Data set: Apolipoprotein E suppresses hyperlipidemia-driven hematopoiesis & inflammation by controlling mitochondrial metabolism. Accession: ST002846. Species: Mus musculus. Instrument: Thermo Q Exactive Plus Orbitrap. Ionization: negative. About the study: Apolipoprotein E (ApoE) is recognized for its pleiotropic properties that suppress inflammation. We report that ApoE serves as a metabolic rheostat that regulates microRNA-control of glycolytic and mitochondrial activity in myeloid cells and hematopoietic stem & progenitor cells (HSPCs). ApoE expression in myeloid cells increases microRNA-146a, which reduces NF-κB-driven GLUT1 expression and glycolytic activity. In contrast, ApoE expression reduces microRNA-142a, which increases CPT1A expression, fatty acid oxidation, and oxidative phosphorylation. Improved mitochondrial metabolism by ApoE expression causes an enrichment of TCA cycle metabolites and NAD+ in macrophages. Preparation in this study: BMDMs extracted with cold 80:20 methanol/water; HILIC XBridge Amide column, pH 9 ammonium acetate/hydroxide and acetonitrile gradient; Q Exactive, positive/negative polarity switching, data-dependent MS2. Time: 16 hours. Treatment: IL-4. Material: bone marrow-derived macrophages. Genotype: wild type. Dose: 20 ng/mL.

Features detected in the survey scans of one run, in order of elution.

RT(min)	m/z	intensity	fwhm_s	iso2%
8.38	215.3621	2.4e5	10	-
8.38	242.0521	2.3e5	17	-
8.38	238.0253	2.1e5	12	-
8.38	136.9913	1.6e5	25	-
8.38	215.0470	1.5e5	13	-
8.38	214.7026	1.5e5	13	-
8.38	215.1507	1.3e5	13	-
8.38	283.0295	1.3e5	20	-
8.38	149.9947	1.2e5	30	-
8.38	141.0225	1.2e5	17	-
8.38	214.7079	8.6e4	10	-
8.38	240.0227	7.2e4	7	-
8.38	213.1498	7.1e4	25	-
8.38	127.0766	5.9e4	33	-
8.38	193.9623	5.0e4	8	-
8.41	117.0752	9.1e5	5	-
8.41	89.0025	1.7e5	32	-
8.41	116.0662	1.2e5	13	-
8.41	214.9463	9.4e4	8	-
8.41	95.0252	6.6e4	22	-
8.41	198.9758	4.8e4	15	-
8.43	123.9022	5.8e5	30	-
8.43	245.0436	4.2e5	8	-
8.43	216.0433	3.0e5	12	-
8.43	105.0193	3.0e5	15	-
8.43	215.0415	2.9e5	18	-
8.43	138.9878	2.6e5	23	-
8.43	156.0016	2.1e5	33	-
8.43	122.0249	1.7e5	66	-
8.43	247.0405	1.6e5	5	-
8.43	214.9156	1.3e5	17	-
8.43	163.0404	1.0e5	58	-
8.43	137.9913	8.4e4	17	-
8.43	94.9807	8.0e4	28	-
8.43	235.9738	7.8e4	28	-
8.43	232.9794	6.1e4	15	-
8.46	172.9582	2.7e5	17	-
8.46	262.0698	2.5e5	13	-
8.46	126.0199	1.7e5	13	-
8.46	132.9673	1.6e5	12	-
8.46	276.0547	1.6e5	12	-
8.46	274.0612	9.1e4	8	-
8.46	183.1028	8.6e4	28	-
8.46	127.8975	8.2e4	20	-
8.46	82.0302	6.9e4	18	-
8.46	127.9964	4.9e4	23	-
8.49	360.1306	8.4e5	7	-
8.49	299.0989	3.0e5	7	-
8.49	116.0761	2.8e5	10	-
8.49	212.0598	2.5e5	8	-
8.49	146.0825	2.2e5	8	-
8.49	158.9950	2.0e5	7	-
8.49	116.0684	1.9e5	10	-
8.49	331.0628	1.5e5	7	-
8.49	295.0860	1.4e5	12	-
8.49	116.1050	1.1e5	13	-
8.49	125.0245	1.0e5	22	-
8.49	399.0975	8.2e4	7	-
8.49	112.9827	6.4e4	10	-
8.49	180.0380	6.1e4	13	-
8.49	267.0718	6.1e4	18	-
8.49	116.0868	5.8e4	10	-
8.49	142.0412	5.4e4	13	-
8.52	71.0140	1.1e6	13	-
8.52	113.0246	8.9e5	13	-
8.52	101.0244	8.8e5	28	-
8.52	143.0351	8.5e5	22	-
8.52	253.9994	7.3e5	10	42
8.52	168.0668	6.8e5	7	-
8.52	254.1068	6.5e5	7	-
8.52	239.0775	6.5e5	8	-
8.52	358.1103	6.1e5	7	-
8.52	322.1335	5.8e5	7	-
8.52	171.0278	3.6e5	32	-
8.52	174.0306	2.4e5	12	-
8.52	360.1072	2.3e5	5	-
8.52	209.0668	1.4e5	10	-
8.52	100.0404	1.1e5	10	-
8.52	176.0275	8.9e4	10	-
8.52	201.1499	8.7e4	33	-
8.52	197.0490	8.3e4	17	-
8.52	120.0205	6.2e4	20	-
8.52	120.0167	6.1e4	15	-
8.52	120.0568	5.6e4	13	-
8.55	376.0216	3.9e5	8	-
8.55	89.1123	3.7e5	7	-
8.55	116.2022	3.2e5	7	-
8.55	314.9805	3.1e5	21	-
8.55	217.0117	2.9e5	12	-
8.55	218.0227	2.4e5	10	-
8.55	244.0595	2.1e5	8	-
8.55	337.0548	2.0e5	10	-
8.55	277.0335	2.0e5	10	-
8.55	115.9409	1.9e5	12	-
8.55	116.1182	1.5e5	20	-
8.55	150.9390	1.4e5	8	-
8.55	116.0380	1.3e5	15	-
8.55	351.9770	1.3e5	8	-
8.55	296.0522	9.6e4	10	-
8.55	180.0418	9.2e4	15	-
